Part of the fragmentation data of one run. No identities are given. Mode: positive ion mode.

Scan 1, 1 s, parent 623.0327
Product m/z|intensity
289.9437|8
331.9537|12
351.9593|9
393.9713|26
413.9763|15
415.9705|16
455.9866|22
457.9823|7
475.9937|21
477.9891|39
540.0059|100
541.0100|13
558.0163|33
623.0316|88

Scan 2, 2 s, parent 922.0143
Product m/z|intensity
301.2130|4
491.8619|6
595.9504|5
922.0204|100

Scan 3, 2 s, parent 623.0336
Product m/z|intensity
289.9432|8
331.9548|12
351.9628|9
393.9687|21
413.9754|15
415.9710|12
455.9867|21
457.9845|8
475.9945|21
477.9885|40
540.0044|100
541.0096|11
558.0163|33
623.0314|90

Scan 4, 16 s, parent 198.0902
Product m/z|intensity
113.0039|73
139.0180|100
140.0243|8
184.0730|12
198.0912|13

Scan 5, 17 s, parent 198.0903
Product m/z|intensity
113.0037|63
139.0177|100
140.0261|7
184.0744|10
198.0894|12

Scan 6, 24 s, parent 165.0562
Product m/z|intensity
95.0545|10
103.0360|12
103.0591|83
104.0631|6
111.0988|7
119.0571|6
120.0833|100
123.0453|5
130.0712|5
148.0528|6
149.0644|5

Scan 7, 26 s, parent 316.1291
Product m/z|intensity
95.0629|15
103.0579|31
107.0529|12
108.0694|10
124.0928|30
131.0535|12
136.0820|11
149.0618|9
168.0778|26
229.1019|11
243.1148|86
244.1112|13
272.1378|22
316.1277|100

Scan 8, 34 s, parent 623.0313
Product m/z|intensity
289.9448|7
331.9534|13
351.9567|9
393.9703|24
413.9772|16
415.9725|13
455.9871|22
457.9846|7
475.9922|24
477.9897|40
540.0067|100
541.0126|13
558.0170|33
623.0303|94

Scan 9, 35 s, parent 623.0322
Product m/z|intensity
289.9434|9
331.9514|13
351.9557|9
393.9692|27
413.9752|16
415.9696|13
455.9864|21
457.9810|8
475.9940|22
477.9886|41
540.0062|100
541.0071|12
558.0158|35
623.0320|95

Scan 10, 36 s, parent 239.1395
Product m/z|intensity
105.0682|7
111.0873|6
129.0562|5
136.1168|5
137.0744|6
164.1046|34
165.0958|5
182.1211|44
183.1160|8
210.1143|100
211.1237|16
223.1451|12
237.1293|8
239.1398|82

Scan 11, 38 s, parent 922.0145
Product m/z|intensity
175.1258|9
290.0879|6
301.1185|6
371.9985|5
443.2004|5
537.1029|5
573.0771|6
922.0196|100

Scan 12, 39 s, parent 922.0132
Product m/z|intensity
302.1548|4
621.0699|3
622.0231|3
789.9821|7
922.0094|100

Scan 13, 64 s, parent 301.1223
Product m/z|intensity
109.1061|7
145.1066|6
147.0830|5
156.0808|5
168.0591|7
182.0950|62
183.0957|26
184.0974|6
194.1026|21
211.1225|100
212.0522|5
212.1236|7
229.1338|5
257.1315|8

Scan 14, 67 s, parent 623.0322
Product m/z|intensity
289.9439|8
331.9516|14
351.9581|12
393.9705|28
413.9766|18
415.9715|15
455.9893|20
457.9831|7
475.9947|25
477.9886|40
540.0061|97
541.0089|14
558.0164|35
623.0315|100

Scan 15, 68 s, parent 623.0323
Product m/z|intensity
289.9449|7
331.9548|14
351.9583|10
393.9700|24
413.9761|16
415.9742|16
455.9892|22
475.9927|27
477.9900|42
478.9882|7
540.0057|100
541.0101|12
558.0157|34
623.0317|94

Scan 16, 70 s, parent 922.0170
Product m/z|intensity
249.1126|8
257.1217|10
481.1362|5
631.9080|5
750.2597|4
922.0142|100

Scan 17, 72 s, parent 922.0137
Product m/z|intensity
136.0414|3
140.0795|3
198.0504|3
257.1292|4
299.1536|3
565.9468|4
573.9924|3
789.9971|4
922.0126|100

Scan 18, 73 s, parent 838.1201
Product m/z|intensity
144.0849|42
145.0877|7
171.0814|5
215.0982|5
217.0975|38
277.1250|6
451.2115|6
622.0309|100
623.0197|30

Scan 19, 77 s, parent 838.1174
Product m/z|intensity
144.0851|23
209.0413|4
217.0981|26
218.1026|12
493.1550|4
503.1658|4
524.1624|4
539.9993|7
621.9346|11
622.0283|100
622.9811|7
623.0377|20
643.0726|4
677.9739|4

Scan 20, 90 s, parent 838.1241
Product m/z|intensity
144.0812|21
217.0970|26
218.1033|5
477.9920|5
540.0159|4
621.9072|6
621.9551|10
622.0278|100
623.0237|11

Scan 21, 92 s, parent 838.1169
Product m/z|intensity
144.0842|19
145.0848|6
217.0984|28
218.0977|9
621.8551|3
622.0322|100
623.0342|9
624.0345|4

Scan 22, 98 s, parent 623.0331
Product m/z|intensity
289.9465|9
331.9537|12
351.9594|9
393.9685|25
413.9754|18
415.9716|15
455.9853|22
457.9816|6
475.9930|26
477.9884|40
540.0065|100
541.0110|12
558.0178|39
623.0319|99

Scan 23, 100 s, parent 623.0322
Product m/z|intensity
289.9435|9
331.9518|10
351.9615|9
393.9716|23
413.9780|17
415.9723|15
455.9868|21
457.9851|8
475.9940|22
477.9897|38
540.0067|100
541.0073|13
558.0141|33
623.0324|93

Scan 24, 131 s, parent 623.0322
Product m/z|intensity
289.9413|7
331.9534|12
351.9570|10
353.9549|6
393.9710|23
413.9766|16
415.9699|15
455.9886|22
475.9930|24
477.9880|36
540.0050|100
541.0076|10
558.0167|33
623.0330|82

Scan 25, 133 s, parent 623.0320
Product m/z|intensity
289.9437|10
331.9548|13
351.9569|10
393.9697|24
413.9767|16
415.9712|15
455.9864|23
457.9816|8
475.9930|25
477.9900|42
540.0051|100
541.0093|15
558.0168|37
623.0322|91

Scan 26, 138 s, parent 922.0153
Product m/z|intensity
175.9914|5
644.0002|5
922.0171|100

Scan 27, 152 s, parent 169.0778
Product m/z|intensity
115.0575|15
140.0502|3
169.0783|100

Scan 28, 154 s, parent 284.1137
Product m/z|intensity
103.0580|31
108.0501|5
131.0507|5
136.0652|100
137.0663|17
159.0123|6
182.0786|6
192.0278|7
193.0754|6
204.0790|5
226.1661|6

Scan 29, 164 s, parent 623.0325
Product m/z|intensity
289.9416|8
331.9519|12
351.9602|8
393.9702|23
413.9763|14
415.9724|17
455.9861|20
457.9841|7
475.9959|24
477.9904|39
540.0066|100
541.0061|9
558.0178|33
623.0316|94

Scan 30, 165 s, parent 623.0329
Product m/z|intensity
289.9434|6
331.9526|12
351.9600|8
393.9690|23
413.9768|14
415.9731|13
455.9861|17
457.9893|6
475.9915|21
477.9862|37
540.0061|100
541.0107|13
558.0176|31
623.0312|90

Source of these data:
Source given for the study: animalia
Instrument: maXis
Preparation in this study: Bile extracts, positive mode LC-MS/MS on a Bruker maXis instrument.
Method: positive mode LC-MS/MS, maXis
Material: bile
Title: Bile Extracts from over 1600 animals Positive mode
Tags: Bile Acids, Animals, Bile Salts
